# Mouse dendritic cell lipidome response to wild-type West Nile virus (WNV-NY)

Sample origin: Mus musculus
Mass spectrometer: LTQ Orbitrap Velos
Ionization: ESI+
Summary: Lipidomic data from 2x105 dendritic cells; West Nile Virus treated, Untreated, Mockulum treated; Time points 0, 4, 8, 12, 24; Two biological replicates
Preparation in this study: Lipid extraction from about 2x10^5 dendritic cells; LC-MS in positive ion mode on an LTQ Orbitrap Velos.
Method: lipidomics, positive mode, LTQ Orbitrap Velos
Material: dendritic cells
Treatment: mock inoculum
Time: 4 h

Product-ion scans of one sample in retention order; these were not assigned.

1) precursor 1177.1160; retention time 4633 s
423.402	46
451.467	57
507.569	33
707.746	34
735.832	53
763.725	72
777.935	26
791.762	76
805.866	26
819.823	53
833.881	30
847.921	36
861.975	33
875.915	100
889.899	51
903.943	70
918.018	33
931.986	22

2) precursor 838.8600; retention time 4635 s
367.438	17
368.389	33
395.388	24
396.424	41
397.433	24
423.459	39
424.448	92
425.463	52
451.494	45
452.493	100
453.469	77
479.491	24
480.532	81
481.588	47
508.547	54
509.567	57
537.587	22
565.661	24

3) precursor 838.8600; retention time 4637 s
367.381	21
368.361	32
395.429	24
397.399	27
423.499	36
425.455	50
451.488	46
452.489	100
453.494	73
479.568	23
480.540	68
481.568	57
508.576	56
509.671	41
536.561	16
537.596	18
551.562	16
565.635	18

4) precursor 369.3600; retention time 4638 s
135.139	46
147.176	35
161.102	59
175.139	46
189.212	34
203.144	52
215.203	48
219.248	33
229.223	36
233.216	55
243.168	100
257.217	65
259.250	57
273.234	47
285.270	32
287.256	76
313.296	40
351.339	59

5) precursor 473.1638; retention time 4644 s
195.079	7
237.036	100
279.194	4
417.303	5
455.367	19
456.222	4

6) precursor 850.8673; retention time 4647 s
353.409	15
367.368	9
381.392	51
409.457	46
423.463	48
437.504	54
451.526	62
465.511	68
479.558	100
493.533	47
507.612	92
521.597	25
535.697	40
549.639	9
551.633	10
563.659	5
577.625	13
833.796	8

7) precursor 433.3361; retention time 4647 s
98.985	78
147.118	17
147.951	5
149.025	100
167.150	4
221.030	4
245.000	41
321.030	19
321.919	5
371.303	4
377.095	27

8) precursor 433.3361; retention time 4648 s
83.119	6
85.118	44
99.099	19
127.141	73
141.087	69
148.940	27
208.906	5
245.028	7
275.197	100
289.108	85
293.097	45
307.183	27
320.912	63
322.904	30
335.223	6
377.074	39
415.413	34
416.355	17

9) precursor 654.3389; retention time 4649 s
637.372	100

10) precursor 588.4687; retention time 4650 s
128.075	7
142.085	43
283.222	8
295.296	7
427.853	8
448.909	11
461.413	9
469.493	11
511.445	8
514.196	11
528.083	9
532.411	14
552.888	7
554.735	12
570.433	100
571.546	54
579.304	13
580.498	7

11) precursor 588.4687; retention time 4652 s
142.083	100
195.210	9
213.101	11
249.246	12
324.364	11
370.198	12
441.482	8
458.518	21
462.435	11
466.278	9
494.059	9
528.494	25
532.479	10
535.438	9
542.486	10
553.641	16
570.476	87
571.345	49

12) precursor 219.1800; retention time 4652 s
95.050	9
105.046	9
141.002	57
203.145	3
219.176	100

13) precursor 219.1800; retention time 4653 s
119.103	4
135.165	11
140.998	100
149.095	13
159.114	4
170.198	5
175.099	6
177.115	9
191.228	12
201.227	31
202.253	10

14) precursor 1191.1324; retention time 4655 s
367.422	6
423.410	9
451.487	12
479.519	10
507.559	9
535.656	6
693.688	6
721.717	11
749.777	14
777.640	21
805.955	15
819.802	7
833.828	10
847.759	6
861.820	9
875.893	7
889.909	100
917.971	46

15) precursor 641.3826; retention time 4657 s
195.050	84
339.759	11
367.354	8
392.274	8
434.200	10
459.557	11
528.533	8
571.433	9
581.577	15
582.686	13
584.461	30
585.362	31
588.573	11
599.500	9
622.100	10
622.952	31
623.750	100
624.481	47

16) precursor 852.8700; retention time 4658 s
354.359	34
381.344	34
382.374	51
410.489	36
452.452	38
466.471	46
467.441	33
479.668	31
480.512	98
481.536	38
507.444	32
508.529	83
509.620	100
522.597	35
536.575	54
537.686	41
579.644	28
852.873	29

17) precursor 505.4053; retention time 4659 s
463.225	6
477.715	6
478.368	11
487.511	69
488.340	100
489.391	7

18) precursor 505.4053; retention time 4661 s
263.283	5
281.343	5
283.133	10
445.320	11
449.531	9
469.456	6
478.346	10
487.542	71
488.365	100
489.076	6
496.811	14

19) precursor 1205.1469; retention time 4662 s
395.447	21
423.422	28
451.466	46
479.490	36
507.576	33
735.813	29
763.705	39
791.654	42
805.757	18
819.757	70
833.859	25
847.787	46
861.812	23
876.055	39
889.938	35
903.914	100
917.943	33
931.927	34

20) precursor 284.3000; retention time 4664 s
247.245	5
248.205	32
249.199	51
256.270	5
266.224	52
267.234	100

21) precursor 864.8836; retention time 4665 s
367.454	19
381.467	7
395.345	26
409.490	5
423.424	60
465.511	4
479.533	100
493.692	13
507.559	74
521.705	12
535.672	27
549.554	6
565.726	6
591.647	8
829.722	6

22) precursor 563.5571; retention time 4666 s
177.076	4
237.123	7
282.262	100
283.316	5
293.122	21
307.361	11
313.310	6
325.345	7
489.655	7
491.483	8
503.574	9
507.429	19
509.605	25
545.539	31
546.461	10

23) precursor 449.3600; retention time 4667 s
99.089	25
141.159	79
142.147	60
143.172	20
289.015	35
290.153	78
291.224	100
307.175	11
308.242	28
309.234	30
389.263	19
393.109	18
394.080	6
405.424	5
407.313	7
431.492	44
432.458	11
433.258	8

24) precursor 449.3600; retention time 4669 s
99.069	32
141.102	69
142.129	73
143.132	20
149.059	11
150.002	10
279.260	6
289.198	30
290.175	100
291.169	92
307.197	10
308.267	46
309.206	46
389.323	32
393.168	7
413.390	14
431.479	81
432.470	9

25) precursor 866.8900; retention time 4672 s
396.452	54
423.487	31
424.377	53
425.383	22
451.496	34
453.506	32
479.552	21
481.573	59
495.663	28
507.553	34
508.683	100
509.515	47
510.172	18
523.621	25
536.587	23
537.725	35
848.913	28
849.959	29

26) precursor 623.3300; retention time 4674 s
117.011	8
147.118	3
148.122	2
165.032	1
245.000	2
272.214	1
331.092	1
353.191	2
361.098	4
377.096	2
378.097	3
417.161	6
433.158	14
434.161	25
435.164	10
454.130	1
510.193	2
623.323	100

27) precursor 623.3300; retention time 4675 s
271.214	6
335.199	5
336.142	9
337.280	12
361.097	15
417.136	100
433.160	13
434.169	17
435.186	4
509.450	5
510.250	19
511.240	32
565.615	5
566.336	23
567.371	95
605.434	5

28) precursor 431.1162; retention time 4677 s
98.985	100
208.955	5
297.283	4
316.928	10
413.078	4

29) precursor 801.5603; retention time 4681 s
203.161	6
219.118	100
728.308	11
783.863	12
784.553	22

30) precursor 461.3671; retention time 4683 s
85.073	29
99.132	38
113.145	6
141.055	96
148.937	13
155.131	57
167.075	5
289.103	100
301.938	6
303.162	79
307.234	41
321.268	57
425.169	5
443.440	35
444.329	11

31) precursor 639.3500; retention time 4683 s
394.094	7
395.096	7
433.158	5
526.189	12
527.192	26
582.252	20
583.255	100

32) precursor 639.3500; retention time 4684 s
433.319	10
582.298	21
583.278	100
584.248	5
621.682	8
622.410	22

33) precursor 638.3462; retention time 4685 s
337.025	4
393.090	10
394.094	7
525.183	9
526.188	26
581.247	12
582.251	100

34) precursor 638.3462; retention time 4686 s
581.266	14
582.273	100
621.419	11

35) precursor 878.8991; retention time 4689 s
381.369	46
395.485	29
409.449	55
423.478	52
437.474	34
451.552	57
465.552	61
479.545	37
493.531	100
521.684	72
535.635	99
549.561	24
563.643	26
577.652	22
578.599	7
579.666	10
605.656	8
861.355	13

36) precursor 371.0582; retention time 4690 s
128.966	6
147.128	5
194.970	20
241.148	4
259.234	18
294.967	10
311.055	10
328.979	100
353.121	24
355.066	62

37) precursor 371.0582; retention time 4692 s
129.105	6
147.100	4
161.068	4
194.978	20
259.111	22
295.067	8
310.959	11
329.056	100
352.315	4
353.154	14
355.039	50

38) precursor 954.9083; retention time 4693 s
431.354	16
451.684	15
479.726	38
485.397	32
507.674	29
520.284	9
521.713	12
541.576	25
544.197	10
569.683	29
623.603	9
657.694	9
828.948	15
837.123	15
894.809	32
897.140	13
937.058	100
937.932	17

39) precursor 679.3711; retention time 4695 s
282.246	10
485.396	7
491.584	13
492.459	9
525.530	8
539.679	11
559.615	8
605.502	7
607.453	7
618.761	19
621.588	21
623.481	17
628.273	12
645.651	15
660.834	19
661.660	63
662.674	100
670.201	9

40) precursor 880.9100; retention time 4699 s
409.412	41
437.519	28
495.656	35
509.457	36
522.556	47
523.642	51
535.607	39
536.678	29
537.542	44
565.747	39
579.610	100
607.659	93
621.649	29
635.754	31
808.886	32
845.471	27
862.881	28
864.089	46

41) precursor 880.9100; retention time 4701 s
425.463	22
495.762	43
508.609	25
509.665	53
521.815	26
522.746	25
523.549	45
535.718	85
536.823	53
537.698	75
564.806	38
579.693	74
589.700	36
607.753	93
635.678	35
821.723	27
863.113	100
863.820	63

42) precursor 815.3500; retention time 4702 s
184.083	100
195.055	88
596.544	9
609.112	7
646.762	7
725.614	9
741.850	14
755.718	8
756.806	12
760.027	10
762.044	7
779.687	8
780.648	10
786.867	7
787.944	10
796.985	74
797.901	57
803.140	9

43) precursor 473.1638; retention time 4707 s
116.100	7
116.969	37
121.013	7
134.980	9
195.038	100
217.783	7
237.086	28
340.130	8
406.697	8
424.257	6

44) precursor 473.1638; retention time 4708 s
195.093	11
237.065	100
455.385	10

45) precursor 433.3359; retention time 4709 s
98.985	90
122.982	5
147.119	20
147.972	5
149.025	100
194.129	4
208.956	6
210.953	18
241.076	5
245.000	36
321.031	12
344.920	5
377.095	32

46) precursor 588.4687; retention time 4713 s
142.130	39
307.110	7
311.369	7
318.070	7
369.410	11
414.905	10
458.543	5
461.835	12
462.755	6
485.544	8
527.825	15
528.526	11
529.507	8
546.445	8
553.342	8
560.258	6
570.500	100
571.542	34

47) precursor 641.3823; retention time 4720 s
194.950	100
267.315	15
283.351	5
385.368	4
457.175	5
479.710	5
498.182	5
579.896	8
583.510	6
584.346	5
585.428	19
599.471	6
605.536	6
607.248	6
608.339	14
611.080	4
623.266	43
624.458	72

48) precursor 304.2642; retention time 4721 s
90.941	1
95.085	1
118.985	6
177.009	1
219.883	2
227.146	1
237.894	7
242.267	1
286.229	1
304.264	100

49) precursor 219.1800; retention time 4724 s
95.050	13
105.046	14
141.002	70
203.145	4
219.177	100

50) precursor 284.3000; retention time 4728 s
142.180	4
157.161	5
247.263	8
248.273	33
249.255	50
266.293	66
267.311	100

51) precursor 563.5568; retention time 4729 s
237.143	18
255.255	8
265.316	5
282.266	100
283.085	10
293.179	21
299.306	5
313.275	6
327.359	9
367.255	6
460.423	4
489.547	5
491.531	4
507.586	21
517.633	6
527.650	7
545.562	37
546.833	21

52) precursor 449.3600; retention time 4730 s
85.111	45
100.108	11
141.081	88
142.123	72
143.124	20
289.243	33
290.130	92
291.135	100
307.238	7
308.259	41
309.184	41
359.441	7
389.361	14
393.130	22
403.176	9
431.421	69
432.362	21
449.363	24

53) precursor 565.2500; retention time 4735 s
215.145	8
223.056	5
271.209	12
279.118	8
281.298	43
282.282	86
299.309	97
309.330	43
310.314	91
327.341	100
335.181	7
453.127	7
509.190	21
547.557	4
565.254	25

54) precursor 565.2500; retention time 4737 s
271.250	7
279.038	6
281.292	94
282.271	21
299.295	29
309.329	100
310.267	13
327.343	40
335.132	14
453.076	9
509.192	88
547.566	26
548.580	5

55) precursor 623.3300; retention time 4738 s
117.011	7
147.118	2
148.122	2
165.033	1
245.001	3
273.214	1
353.191	2
361.098	2
377.091	1
378.097	3
387.152	2
417.163	7
429.068	2
433.159	13
434.161	24
435.164	9
511.201	2
623.323	100

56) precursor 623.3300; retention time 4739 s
241.249	7
242.204	6
271.330	6
272.249	6
335.241	7
336.252	8
337.297	7
361.231	16
417.203	100
433.250	8
434.221	16
435.217	6
509.330	4
510.275	18
511.290	35
565.678	7
566.483	27
567.372	91

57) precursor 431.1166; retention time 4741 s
208.920	11
210.956	6
237.009	47
318.908	69
320.056	8
320.956	100
322.050	5
343.074	17
371.295	7
375.189	41
412.371	8
413.290	22
414.374	15

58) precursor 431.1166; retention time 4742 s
125.121	4
209.028	8
210.993	6
237.062	32
297.358	6
318.919	64
320.925	100
343.199	8
375.156	40
412.467	10
413.299	16
414.221	9

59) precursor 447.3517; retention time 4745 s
99.097	19
141.082	79
149.039	7
288.353	7
289.160	100
307.164	38

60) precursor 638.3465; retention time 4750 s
337.027	4
393.090	9
394.094	7
525.186	7
526.189	27
581.248	13
582.252	100

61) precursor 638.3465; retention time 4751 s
581.370	14
582.322	100
583.437	4
621.340	13

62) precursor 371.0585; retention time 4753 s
195.010	24
259.196	11
294.977	10
311.052	8
329.017	100
353.111	22
355.118	50

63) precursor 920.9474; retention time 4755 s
440.419	33
479.980	28
507.518	33
519.267	20
535.707	26
563.751	32
643.709	19
649.974	20
653.914	17
659.468	31
684.352	11
690.364	32
713.014	20
865.155	17
866.945	19
886.277	22
903.144	100
904.084	12

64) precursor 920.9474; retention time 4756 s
259.216	29
397.347	48
464.739	49
507.677	46
525.509	27
535.610	100
541.680	31
607.045	36
650.088	61
653.743	87
669.486	32
696.931	46
726.364	38
770.485	68
776.837	31
808.118	52
891.343	57
903.582	64

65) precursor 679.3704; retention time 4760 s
417.258	5
468.571	5
519.459	5
524.659	7
525.521	7
562.803	5
585.484	6
604.289	4
607.457	5
619.343	6
621.304	5
623.568	11
643.435	5
661.319	36
662.490	100
669.746	7

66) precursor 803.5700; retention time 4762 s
203.129	9
219.099	100
220.104	95
421.154	6
509.372	4
550.919	4
561.446	6
562.146	4
648.728	5
709.311	9
729.558	9
730.487	16
768.629	5
784.852	13
785.754	29
786.637	58

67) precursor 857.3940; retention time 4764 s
195.115	28
299.213	7
519.465	9
575.863	9
586.533	8
631.635	8
643.890	8
762.707	9
763.400	8
799.656	17
801.776	16
804.026	9
812.022	9
821.919	23
829.033	8
839.060	44
839.952	100
849.206	10

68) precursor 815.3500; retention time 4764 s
116.969	13
184.075	100
195.038	37

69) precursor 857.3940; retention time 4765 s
179.201	8
195.017	16
227.104	7
545.587	8
610.791	8
745.638	7
786.092	7
792.122	10
796.086	9
797.920	8
798.549	11
800.828	7
804.042	7
812.807	9
814.864	6
838.933	48
839.973	100
840.744	8

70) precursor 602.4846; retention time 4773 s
142.166	22
151.158	17
156.085	57
413.245	20
414.285	65
447.293	21
462.200	25
474.346	29
476.373	17
477.554	18
544.528	46
555.346	25
560.336	23
566.517	24
575.757	17
582.583	17
584.670	96
585.569	100

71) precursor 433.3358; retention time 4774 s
98.985	100
147.118	13
149.025	78
208.955	12
210.953	22
245.000	27
274.324	4
321.030	13
377.095	24

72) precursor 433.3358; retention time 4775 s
99.064	17
127.124	79
141.122	74
149.096	31
208.983	13
211.059	8
275.172	100
279.205	6
288.272	11
289.248	96
293.310	23
307.205	24
320.986	56
323.030	55
375.303	7
377.097	53
415.459	23
416.333	16

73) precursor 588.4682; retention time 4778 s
128.134	11
142.036	100
156.094	9
227.086	10
251.264	9
294.167	12
317.927	9
433.139	24
523.704	11
528.602	18
547.322	8
552.724	21
553.546	16
554.660	15
557.529	10
559.498	14
570.503	89
571.463	55

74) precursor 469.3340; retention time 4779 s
111.122	4
129.094	4
199.105	6
213.087	8
241.235	6
329.204	38
383.343	7
409.362	15
410.382	4
411.450	6
412.342	6
413.097	100
414.143	23
451.451	74
452.294	83
452.974	6
